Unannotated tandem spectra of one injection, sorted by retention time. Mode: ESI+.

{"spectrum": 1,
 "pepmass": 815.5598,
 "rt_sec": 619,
 "MZ": [146.982,184.073,185.076,186.080,284.002,337.103,341.310,447.288,505.347,506.362,563.375,627.537,629.502,629.561,630.556,631.566,633.583,673.524,812.619,813.620,813.703,815.560],
 "I": [3,100,8,3,4,9,3,2,2,1,2,2,2,5,4,2,2,2,4,2,2,37]}

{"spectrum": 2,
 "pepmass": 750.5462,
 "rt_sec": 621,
 "MZ": [120.965,164.006,184.073,185.075,359.256,360.262,361.271,362.279,387.291,390.277,392.289,585.521,605.551,606.554,607.509,607.562,611.539,705.481,706.485,747.611,748.527,750.540],
 "I": [15,18,100,12,38,8,25,7,17,7,8,7,8,24,7,7,17,27,13,8,39,8]}

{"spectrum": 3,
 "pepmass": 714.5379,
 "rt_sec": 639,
 "MZ": [109.100,149.130,184.073,185.078,237.218,263.233,293.283,306.274,337.274,338.275,378.276,573.492,574.493,575.511,711.419],
 "I": [7,4,100,4,4,4,7,6,80,14,15,23,7,6,6]}

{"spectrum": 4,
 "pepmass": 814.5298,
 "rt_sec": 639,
 "MZ": [86.096,87.044,146.979,184.074,185.075,186.077,264.267,265.270,417.242,533.334,628.535,629.544,632.643,751.532,752.526,765.513,791.530,794.681,810.581,811.603,812.509,814.535],
 "I": [4,4,6,100,7,4,12,3,4,6,7,3,7,7,3,3,3,5,5,5,25,80]}

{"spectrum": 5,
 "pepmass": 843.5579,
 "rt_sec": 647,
 "MZ": [87.045,184.073,200.126,305.983,415.236,417.245,475.268,475.293,591.389,655.562,707.450,821.059,843.556],
 "I": [3,4,3,3,3,4,3,5,4,3,4,2,100]}

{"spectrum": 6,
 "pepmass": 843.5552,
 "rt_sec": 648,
 "MZ": [87.044,184.073,200.120,417.241,475.292,533.330,534.329,591.389,707.448,765.508,820.552,821.048,843.557],
 "I": [5,8,3,3,6,4,3,3,4,3,3,3,100]}

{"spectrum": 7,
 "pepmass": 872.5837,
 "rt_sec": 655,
 "MZ": [87.043,99.080,157.120,190.904,200.121,203.054,229.143,417.244,475.283,533.332,591.371,592.386,601.521,628.541,649.414,707.443,823.543,850.071,870.102,872.577],
 "I": [2,3,2,3,4,2,2,2,4,3,4,3,4,2,3,3,3,4,3,100]}

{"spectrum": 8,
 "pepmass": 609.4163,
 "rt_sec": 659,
 "MZ": [203.053,236.238,337.104,609.413],
 "I": [8,8,6,100]}

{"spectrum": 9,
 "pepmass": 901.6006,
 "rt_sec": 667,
 "MZ": [87.044,117.091,184.070,200.120,215.165,258.161,417.248,475.282,533.329,591.372,649.413,707.465,708.473,765.488,766.507,823.542,881.579,899.120,899.627,901.598],
 "I": [3,2,3,4,2,1,3,2,4,3,3,3,2,3,2,2,2,2,3,100]}

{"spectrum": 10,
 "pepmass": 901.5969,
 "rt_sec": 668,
 "MZ": [87.044,184.066,200.121,231.082,305.978,417.246,475.291,533.336,649.417,707.475,765.505,766.498,823.533,899.124,899.622,901.599],
 "I": [6,3,4,4,3,4,7,7,6,4,3,3,3,3,5,100]}

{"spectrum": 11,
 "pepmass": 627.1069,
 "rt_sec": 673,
 "MZ": [190.907,438.291,505.339,624.035,624.385,625.036],
 "I": [12,18,22,100,19,19]}

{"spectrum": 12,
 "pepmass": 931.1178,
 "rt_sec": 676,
 "MZ": [117.092,184.074,206.140,258.161,417.246,475.289,533.323,649.417,707.461,765.504,780.557,823.540,881.563,928.148,928.640,929.145,931.121],
 "I": [3,6,2,2,6,5,2,3,3,3,2,3,2,4,5,3,100]}

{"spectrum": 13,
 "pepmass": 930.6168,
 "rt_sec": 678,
 "MZ": [87.044,157.115,184.074,185.076,200.121,258.163,359.208,417.243,475.291,533.328,591.372,592.383,649.423,707.465,722.477,765.503,823.544,824.537,881.583,928.140,928.642,930.619],
 "I": [3,4,6,2,3,3,2,5,3,5,3,2,4,4,2,4,3,3,4,4,3,100]}

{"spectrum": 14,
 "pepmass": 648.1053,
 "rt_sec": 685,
 "MZ": [337.101,338.109,351.223,380.235,409.270,447.292,467.317,496.325,533.329,621.413,646.509,648.104],
 "I": [21,5,5,5,4,4,5,5,4,4,4,100]}

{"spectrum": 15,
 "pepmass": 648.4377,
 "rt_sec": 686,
 "MZ": [337.104,409.267,438.286,447.289,496.331,525.356,564.378,632.423,645.549,646.516,648.439],
 "I": [13,3,3,4,3,4,3,4,8,2,100]}

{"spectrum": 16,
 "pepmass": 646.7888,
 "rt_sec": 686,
 "MZ": [117.091,313.197,337.105,409.266,467.806,510.329,586.510,632.753],
 "I": [44,35,100,52,39,48,33,44]}

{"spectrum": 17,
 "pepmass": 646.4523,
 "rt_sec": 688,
 "MZ": [337.105,417.246,632.089],
 "I": [92,49,100]}

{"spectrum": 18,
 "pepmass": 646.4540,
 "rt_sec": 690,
 "MZ": [117.092,264.269,337.101,417.254,447.302,472.310,475.286,563.378,632.420,633.089],
 "I": [53,53,100,63,55,46,45,48,79,73]}

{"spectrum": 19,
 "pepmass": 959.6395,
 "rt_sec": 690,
 "MZ": [200.121,417.249,475.282,533.325,591.357,649.409,707.433,790.534,823.542,881.593,957.142,957.664,959.639],
 "I": [5,4,4,4,4,4,3,5,4,4,4,6,100]}

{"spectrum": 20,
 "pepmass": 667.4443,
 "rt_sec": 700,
 "MZ": [135.002,365.221,389.251,417.246,452.276,475.296,651.429,651.765,667.446],
 "I": [7,4,4,4,4,5,7,7,100]}

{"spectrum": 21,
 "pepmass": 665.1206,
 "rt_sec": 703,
 "MZ": [135.003,136.063,313.198,389.258,423.266,438.295,447.299,475.287,481.313,496.846,568.366,621.422,651.439,651.768,652.113,652.446,663.481],
 "I": [64,54,44,53,48,64,54,76,42,43,54,56,100,61,39,50,43]}

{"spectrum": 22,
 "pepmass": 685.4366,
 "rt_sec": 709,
 "MZ": [685.437],
 "I": [100]}

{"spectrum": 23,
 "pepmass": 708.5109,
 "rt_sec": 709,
 "MZ": [203.055,439.206,495.267,496.272,497.271,551.329,552.336,553.333,554.337,607.280,607.394,608.397,609.396,644.590,645.604,663.455,664.456,665.457,666.473,705.460,705.807,708.512],
 "I": [3,7,61,19,4,80,28,7,2,2,100,42,6,4,2,84,42,7,2,3,3,5]}

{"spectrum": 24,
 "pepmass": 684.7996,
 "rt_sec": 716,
 "MZ": [87.044,186.122,394.242,423.272,475.294,481.302,591.370,597.896,649.418,670.784,671.120],
 "I": [38,38,42,82,44,44,46,42,38,100,98]}

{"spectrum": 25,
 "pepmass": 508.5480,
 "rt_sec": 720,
 "MZ": [132.984,135.001,203.054,207.021,284.296,505.334,508.545],
 "I": [2,10,2,3,4,2,100]}

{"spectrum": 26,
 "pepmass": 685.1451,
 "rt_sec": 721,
 "MZ": [117.096,175.133,438.290,496.332,615.501,616.498,617.514,671.111,683.440],
 "I": [10,13,16,11,100,39,16,12,25]}

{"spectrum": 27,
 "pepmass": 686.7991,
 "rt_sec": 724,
 "MZ": [389.250,467.310,563.377,615.502,616.500,679.450,686.799],
 "I": [5,6,5,13,15,5,100]}

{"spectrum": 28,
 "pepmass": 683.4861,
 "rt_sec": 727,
 "MZ": [615.499,616.503,617.509,671.448],
 "I": [100,49,11,4]}

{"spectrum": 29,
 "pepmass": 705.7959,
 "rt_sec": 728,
 "MZ": [417.244,452.283,481.308,481.807,510.833,641.524,642.522,649.416,690.136,690.459,690.808,705.800],
 "I": [5,5,3,4,4,14,4,6,6,4,3,100]}

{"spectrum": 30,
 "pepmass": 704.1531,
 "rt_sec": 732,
 "MZ": [117.091,135.004,417.247,423.271,452.289,475.294,481.310,481.807,539.351,591.371,649.412,690.136],
 "I": [47,75,48,100,57,60,60,44,44,69,40,62]}

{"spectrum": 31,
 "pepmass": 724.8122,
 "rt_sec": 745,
 "MZ": [135.002,176.066,184.072,417.253,423.264,452.280,475.295,481.310,481.812,510.323,533.328,568.372,685.436,706.137,706.482,708.455,709.812,710.137,724.811],
 "I": [9,5,9,5,9,7,8,5,5,6,10,6,9,5,7,5,8,6,100]}

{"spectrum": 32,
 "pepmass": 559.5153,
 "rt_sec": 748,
 "MZ": [132.989,135.003,184.889,184.978,559.517],
 "I": [7,10,6,7,100]}

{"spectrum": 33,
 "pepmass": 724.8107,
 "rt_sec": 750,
 "MZ": [87.045,135.003,417.245,452.285,590.547,685.430,686.433,710.144,724.813],
 "I": [8,11,7,11,8,11,8,10,100]}

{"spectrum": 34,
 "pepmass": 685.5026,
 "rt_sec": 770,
 "MZ": [90.978,135.001,617.440,617.513,618.459,618.518,619.522,683.447],
 "I": [7,5,6,100,6,43,8,5]}

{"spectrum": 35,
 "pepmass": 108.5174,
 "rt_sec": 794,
 "MZ": [57.937,87.004,88.003,90.948,97.010,98.007,99.947,101.948,106.011],
 "I": [100,29,20,34,90,25,71,62,21]}

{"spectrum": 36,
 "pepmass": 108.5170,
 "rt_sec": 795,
 "MZ": [57.936,87.005,88.004,90.946,97.009,99.948,101.947,102.956,106.016],
 "I": [37,61,24,32,41,100,23,32,40]}

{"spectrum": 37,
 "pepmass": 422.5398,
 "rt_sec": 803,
 "MZ": [112.993,131.000,149.013,167.023,206.903,307.929],
 "I": [27,100,90,34,27,20]}

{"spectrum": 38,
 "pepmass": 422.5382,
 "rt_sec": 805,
 "MZ": [112.991,116.985,131.001,149.011,167.024,245.925,276.924,286.930],
 "I": [24,19,97,100,32,20,17,18]}

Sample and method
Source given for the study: food metagenome
Mass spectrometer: maXis
Sample: material: Pork_roast_shoulder_raw
Project: Qemistree Food data set with inputs
Tags: food, metabolome, Global FoodOmics
